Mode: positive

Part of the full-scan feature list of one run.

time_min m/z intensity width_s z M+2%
4.52 565.139 2.3e1 5 - -
4.53 653.124 5.5e1 4 1 -
4.53 596.156 3.6e1 5 - -
4.54 715.128 3.6e1 3 - -
4.57 111.976 1.8e1 4 - -
4.59 112.010 1.4e1 5 - -
4.61 110.012 1.2e1 6 - -
4.62 186.956 3.4e1 21 - -
4.63 756.300 1.5e1 3 - -
4.63 115.964 1.4e1 7 - -
4.63 102.089 1.4e1 4 - -
4.63 100.507 1.3e1 14 - -
4.64 163.130 2.3e1 4 - -
4.64 112.017 1.8e1 4 - -
4.65 311.125 6.9e1 4 - -
4.65 595.158 4.7e1 5 - -
4.65 323.121 4.5e1 4 - -
4.65 543.167 3.8e1 3 - -
4.65 112.959 1.6e1 3 - -
4.65 554.210 1.6e1 3 - -
4.65 159.965 1.1e1 5 - -
4.66 520.190 6.0e1 4 - -
4.66 359.145 1.6e1 4 - -
4.66 157.999 1.5e1 8 - -
4.67 594.144 2.4e1 3 - -
4.68 788.197 2.8e1 3 - -
4.68 117.958 1.4e1 4 - -
4.69 545.191 2.0e1 3 - -
4.69 114.968 1.3e1 7 - -
4.70 331.149 5.1e1 3 - -
4.70 169.971 1.2e1 10 - -
4.73 111.983 2.7e1 5 - -
4.74 141.957 5.0e1 11 - -
4.74 158.007 1.4e1 3 - -
4.74 735.863 1.4e1 3 - -
4.75 655.180 3.5e1 4 - -
4.77 128.952 4.8e1 7 - -
4.79 111.978 1.7e1 3 - -
4.79 159.966 1.5e1 6 - -
4.83 115.960 1.1e1 4 - -
4.84 112.017 1.6e1 4 - -
4.84 114.969 1.4e1 7 - -
4.85 625.278 1.3e1 3 - -
4.85 428.560 1.3e1 4 - -
4.85 855.126 6.9e1 4 - -
4.85 428.067 2.7e1 3 - -
4.85 857.116 2.2e1 3 - -
4.85 814.185 1.1e1 4 - -
4.86 177.052 5.6e1 6 - -
4.86 147.042 4.7e1 4 - -
4.86 679.078 3.0e1 5 - -
4.87 678.078 3.0e1 5 - -
4.87 856.112 2.4e1 3 - -
4.88 1541.388 1.8e1 2 - -
4.88 1596.302 1.5e1 3 - -
4.89 624.263 2.9e1 4 - -
4.89 414.061 2.1e1 4 - -
4.89 110.015 1.4e1 4 - -
4.90 785.160 2.1e1 3 - -
4.91 386.127 1.6e1 3 - -
4.92 130.965 6.5e1 58 - -
4.93 509.117 3.1e1 4 - -
4.93 596.159 1.7e1 3 - -
4.94 175.147 2.0e1 2 - -
4.94 169.970 1.7e1 6 - -
4.95 111.983 1.8e1 4 - -
4.96 677.186 4.4e1 3 - -
4.96 321.050 1.3e1 3 - -
4.96 141.957 5.1e1 19 - -
4.96 567.152 3.0e1 3 - -
4.97 578.144 1.1e1 4 - -
4.98 355.111 1.8e1 4 - -
4.99 671.168 6.7e1 4 - -
4.99 182.191 3.8e1 4 - -
5.00 672.184 2.8e1 5 - -
5.01 595.162 3.7e1 4 - -
5.01 624.265 2.3e1 4 - -
5.03 438.083 2.0e1 3 - -
5.04 186.954 3.7e1 4 - -
5.04 189.087 2.1e1 3 - -
5.04 112.956 1.2e1 5 - -
5.05 701.147 1.8e1 5 - -
5.06 594.267 4.8e1 6 - -
5.06 609.182 4.6e1 3 - -
5.06 655.184 4.5e1 3 - -
5.06 569.313 2.9e1 4 - -
5.06 331.072 2.2e1 5 - -
5.09 347.070 5.4e1 3 - -
5.10 509.118 5.9e1 3 - -
5.10 141.960 4.4e1 8 - -
5.10 111.984 1.8e1 8 - -
5.11 112.014 2.5e1 14 - -
5.11 114.969 1.4e1 14 - -
5.12 145.928 1.9e1 6 - -
5.12 378.237 1.2e1 4 - -
5.12 143.960 1.2e1 6 - -
5.13 171.993 1.7e1 3 - -
5.14 186.951 4.4e1 6 - -
5.14 552.243 3.5e1 3 - -
5.14 111.980 1.9e1 10 - -
5.15 154.986 1.5e1 3 - -
5.15 117.935 1.3e1 3 - -
5.15 115.966 1.2e1 3 - -
5.18 639.179 4.3e1 3 - -
5.18 655.185 1.4e1 3 - -
5.18 550.233 1.3e1 3 - -
5.18 793.191 1.1e1 6 - -
5.20 115.964 1.5e1 4 - -
5.20 154.995 1.2e1 3 - -
5.21 186.957 3.6e1 6 - -
5.25 263.969 2.2e1 3 - -
5.25 105.033 2.1e1 2 - -
5.26 141.955 3.7e1 7 - -
5.27 112.015 3.0e1 18 - -
5.27 149.021 1.7e1 4 - -
5.27 891.158 1.5e1 4 - -
5.27 145.925 1.5e1 5 - -
5.28 110.017 1.8e1 8 - -
5.28 550.222 1.4e1 4 - -
5.29 112.952 1.6e1 5 - -
5.30 588.070 7.5e1 4 1 39
5.30 592.047 6.3e1 5 - -
5.30 522.235 5.1e1 4 - -
5.30 525.117 4.4e1 3 - -
5.30 757.175 3.2e1 2 - -
5.30 771.223 2.8e1 3 - -
5.31 829.161 6.1e1 5 1 20
5.32 605.078 1.8e1 4 - -
5.32 469.038 1.5e1 4 - -
5.33 509.126 1.9e1 5 - -
5.34 186.956 4.3e1 4 - -
5.35 111.981 2.2e1 4 - -
5.36 801.222 1.6e1 3 - -
5.36 149.129 1.4e1 3 - -
5.37 195.135 4.2e1 3 - -
5.37 284.066 1.6e1 4 - -
5.38 115.963 2.1e1 8 - -
5.38 100.507 1.6e1 5 - -
5.39 520.229 3.9e1 3 - -
5.40 185.109 1.2e1 4 - -
5.41 110.014 1.7e1 6 - -
5.42 520.223 5.5e1 5 - -
5.43 145.932 2.2e1 3 - -
5.43 258.881 1.2e1 3 - -
5.44 171.990 1.3e1 12 - -
5.47 659.191 5.4e1 3 1 -
5.47 491.108 1.7e1 5 1 -
5.48 114.967 1.4e1 4 - -
5.48 171.995 1.2e1 5 - -
5.49 110.018 1.8e1 16 - -
5.49 157.998 1.6e1 7 - -
5.52 773.242 1.9e1 3 - -
5.52 115.965 1.7e1 5 - -
5.53 745.185 7.0e1 3 1 -
5.54 514.139 2.6e1 3 - -
5.54 111.520 1.1e1 6 - -
5.55 177.052 1.7e1 4 - -
5.55 756.232 1.5e1 3 - -
5.56 145.928 1.6e1 4 - -
5.56 801.213 4.1e1 6 - -
5.56 186.954 4.1e1 8 - -
5.56 835.244 2.7e1 3 - -
5.56 112.011 2.3e1 3 - -
5.57 715.192 2.5e1 5 - -
5.59 130.964 6.7e1 32 - -
5.59 595.282 3.5e1 2 - -
5.60 111.982 2.8e1 6 - -
5.60 241.885 1.3e1 8 - -
5.61 137.980 1.2e1 4 - -
5.63 171.993 1.7e1 4 - -
5.64 169.975 1.5e1 9 - -
5.65 661.195 1.1e1 4 - -
5.66 100.505 1.8e1 11 - -
5.67 111.979 2.3e1 4 - -
5.69 156.967 1.2e1 5 - -
5.70 567.156 5.3e1 4 - -
5.70 111.983 2.1e1 5 - -
5.70 741.167 1.6e1 4 - -
5.72 691.199 4.7e1 4 - -
5.72 171.989 1.6e1 10 - -
5.72 149.948 1.4e1 4 - -
5.72 145.930 1.7e1 6 - -
5.72 158.001 1.3e1 5 - -
5.74 772.215 1.7e1 4 - -
5.75 100.507 1.4e1 2 - -
5.76 186.953 4.9e1 6 - -
5.77 213.147 5.6e1 4 - -
5.78 112.011 2.7e1 6 - -
5.78 145.924 1.3e1 5 - -
5.79 331.076 1.8e1 5 - -
5.79 157.996 1.4e1 3 - -
5.79 413.025 1.3e1 3 - -
5.80 331.071 1.9e1 5 - -
5.81 128.950 7.2e1 98 - -
5.83 112.016 3.0e1 10 - -
5.83 100.506 1.8e1 6 - -
5.83 117.956 1.1e1 6 - -
5.84 759.198 3.0e1 4 - -
5.84 115.963 2.1e1 4 - -
5.84 169.971 1.7e1 7 - -
5.84 114.969 1.2e1 9 - -
5.85 159.964 1.6e1 10 - -
5.87 111.979 2.3e1 7 - -
5.87 158.001 1.3e1 10 - -
5.88 186.956 3.7e1 3 - -
5.89 154.989 1.9e1 9 - -
5.89 171.995 1.4e1 6 - -
5.89 149.952 1.3e1 4 - -
5.90 139.036 3.9e1 4 - -
5.90 237.951 3.5e1 5 - -
5.90 171.147 1.2e1 6 - -
5.91 121.026 1.5e1 5 - -
5.93 112.955 1.6e1 12 - -
5.94 689.184 2.1e1 4 - -
5.94 110.015 2.2e1 26 - -
5.95 171.989 1.6e1 5 - -
5.96 100.506 1.5e1 6 - -
6.00 139.986 1.4e1 4 - -
6.01 111.982 2.4e1 5 - -
6.03 114.968 1.4e1 5 - -
6.04 149.949 1.3e1 11 - -
6.05 699.181 7.0e1 4 - -
6.05 115.963 2.3e1 9 - -
6.05 700.172 2.3e1 4 - -
6.05 141.957 4.9e1 17 - -
6.06 154.989 1.8e1 8 - -
6.09 169.972 1.8e1 4 - -
6.10 671.167 2.0e1 6 - -
6.11 111.981 2.4e1 4 - -
6.11 689.205 6.2e1 4 - -
6.12 115.963 1.7e1 6 - -
6.13 159.964 1.9e1 7 - -
6.13 115.967 1.7e1 7 - -
6.14 629.141 1.7e1 3 - -
6.15 130.001 1.2e1 7 - -
6.18 111.983 3.3e1 8 - -
6.19 171.986 1.6e1 5 - -
6.22 156.966 1.4e1 10 - -
6.23 557.150 4.3e1 5 - -
6.24 100.508 1.5e1 15 - -
6.27 112.013 3.2e1 25 - -
6.27 111.980 2.7e1 11 - -
6.27 117.939 1.7e1 4 - -
6.28 689.193 4.1e1 4 - -
6.28 316.149 1.7e1 3 - -
6.30 100.505 1.7e1 9 - -
6.31 171.993 1.7e1 3 - -
6.32 141.956 5.0e1 8 - -
6.32 399.190 3.5e1 5 - -
6.32 145.933 2.2e1 4 - -
6.32 114.969 1.4e1 11 - -
6.33 481.309 6.6e1 5 - -
6.33 301.243 4.3e1 3 - -
6.33 159.963 1.9e1 10 - -
6.33 143.957 1.2e1 4 - -
6.33 257.221 2.6e1 4 - -
6.33 241.880 1.2e1 4 - -
6.34 110.017 2.5e1 40 - -
6.34 161.131 2.3e1 4 - -
6.34 669.175 2.3e1 4 - -
6.35 169.979 2.6e1 4 - -
6.36 154.986 1.9e1 5 - -
6.37 169.973 2.0e1 7 - -
6.39 778.218 5.4e1 4 - -
6.39 112.015 3.0e1 3 - -
6.40 556.152 5.0e1 3 - -
6.40 1580.425 4.6e1 2 - -
6.40 824.270 4.3e1 3 - -
6.40 547.288 1.7e1 5 - -
6.41 145.932 1.8e1 6 - -
6.42 832.142 2.7e1 5 1 -
6.43 141.955 4.7e1 6 - -
6.43 418.080 1.5e1 3 - -
6.44 149.950 1.4e1 7 - -
6.44 112.015 3.2e1 10 - -
6.45 158.002 1.3e1 6 - -
6.46 100.508 2.0e1 7 - -
6.46 729.178 1.9e1 4 - -
6.46 156.970 1.5e1 5 - -
6.48 171.986 1.6e1 5 - -
6.48 154.996 1.5e1 4 - -
6.49 112.958 1.5e1 7 - -
6.50 169.976 2.1e1 3 - -
6.52 145.926 1.4e1 7 - -
6.54 139.982 2.0e1 4 - -
6.55 115.964 2.2e1 20 - -
6.56 130.966 7.4e1 19 - -
6.57 169.972 1.8e1 6 - -
6.59 100.507 1.9e1 5 - -
6.60 117.931 1.1e1 13 - -
6.62 549.297 2.8e1 3 - -
6.62 112.956 2.1e1 8 - -
6.65 171.987 2.0e1 10 - -
6.67 115.964 2.7e1 3 - -
6.70 141.958 5.5e1 20 - -
6.70 100.504 1.9e1 12 - -
6.72 157.999 1.5e1 7 - -
6.73 111.981 3.3e1 22 - -
6.74 100.508 1.7e1 3 - -
6.75 169.971 2.0e1 5 - -
6.76 154.987 2.0e1 7 - -
6.76 303.878 1.3e1 7 - -
6.76 114.968 1.9e1 5 - -
6.78 159.960 1.9e1 7 - -
6.82 169.979 1.6e1 5 - -
6.83 186.955 6.0e1 20 - -
6.83 145.926 1.6e1 5 - -
6.83 241.879 1.1e1 7 - -
6.85 100.506 2.9e1 14 - -
6.86 110.016 2.3e1 5 - -
6.88 186.957 5.6e1 7 - -
6.89 157.996 1.6e1 15 - -
6.95 159.971 2.1e1 5 - -
6.98 115.963 2.5e1 19 - -
6.98 154.986 2.1e1 5 - -
6.98 171.990 1.7e1 8 - -
6.98 599.287 1.7e1 6 - -
6.98 139.982 1.9e1 6 - -
7.00 112.014 4.1e1 35 1 -
7.02 169.973 2.1e1 8 - -
7.03 128.949 7.0e1 65 1 -
7.06 111.983 2.6e1 12 - -
7.06 145.926 2.0e1 7 - -
7.07 139.984 1.9e1 5 - -
7.08 141.956 5.3e1 21 - -
7.09 186.954 5.9e1 21 - -
7.09 111.518 1.3e1 7 - -
7.09 156.965 1.3e1 5 - -
7.09 100.005 1.1e1 3 - -
7.11 184.984 1.2e1 6 - -
7.12 114.970 1.8e1 7 - -
7.14 352.223 6.0e1 4 - -
7.14 301.064 1.9e1 4 - -
7.15 257.187 2.6e1 5 - -
7.15 346.251 1.8e1 5 - -
7.15 710.353 6.7e1 5 - -
7.15 711.360 5.0e1 5 - -
7.15 360.269 3.9e1 4 1 -
7.15 149.130 3.6e1 6 - -
7.15 213.147 1.8e1 4 - -
7.16 383.146 5.0e1 6 1 -
7.16 266.058 4.5e1 5 - -
7.16 267.067 2.4e1 5 - -
7.16 159.959 1.9e1 6 - -
7.17 100.506 1.7e1 4 - -
7.17 497.140 1.5e1 5 - -
7.17 235.163 1.5e1 4 - -
7.17 139.982 1.3e1 6 - -
7.20 110.016 2.6e1 22 - -
7.22 169.972 1.8e1 6 - -
7.25 156.973 2.0e1 4 - -
7.26 241.883 1.3e1 8 - -
7.27 111.986 2.1e1 5 - -
7.28 112.014 4.2e1 37 - -
7.28 154.987 1.7e1 5 - -
7.29 111.517 1.3e1 7 - -
7.34 139.985 1.6e1 5 - -
7.35 159.959 1.6e1 4 - -
7.37 186.951 6.0e1 4 - -
7.38 143.955 1.8e1 7 - -
7.42 401.165 1.6e1 7 - -
7.48 159.963 1.7e1 6 - -
7.49 141.955 5.2e1 9 - -
7.51 147.113 3.5e1 4 - -
7.51 323.078 2.6e1 4 - -
7.51 112.957 1.9e1 14 - -
7.51 139.980 1.9e1 6 - -
7.51 238.060 1.7e1 4 - -
7.51 111.516 1.5e1 9 - -
7.51 283.050 1.2e1 4 - -
7.52 145.929 2.8e1 3 - -
7.52 115.962 2.1e1 27 - -
7.53 100.506 2.2e1 11 - -
7.53 158.001 1.7e1 5 - -
7.54 149.944 1.2e1 6 - -
7.55 115.966 2.0e1 5 - -
7.55 169.972 2.0e1 5 - -
7.56 366.149 6.4e1 7 - -
7.56 177.123 2.5e1 7 - -
7.56 196.137 1.9e1 6 - -
7.56 159.959 1.7e1 3 - -
7.56 885.230 1.6e1 4 - -
7.57 266.056 6.6e1 6 - -
7.57 385.162 5.8e1 9 - -
7.57 715.397 5.5e1 6 - -
7.57 149.129 4.8e1 8 - -
7.57 387.162 3.1e1 8 - -
7.57 717.401 2.3e1 3 1 -
7.57 213.146 2.3e1 7 - -
7.57 133.099 1.5e1 3 - -
7.59 165.125 3.0e1 3 - -
7.59 389.154 2.1e1 7 - -
7.59 167.141 1.8e1 4 - -
7.59 714.388 7.3e1 5 - -
7.59 307.078 7.2e1 5 - -
7.60 111.515 1.4e1 12 - -
7.61 362.283 3.1e1 4 - -
7.62 278.212 2.6e1 5 - -
7.62 154.984 1.5e1 4 - -
7.63 296.228 3.5e1 4 - -
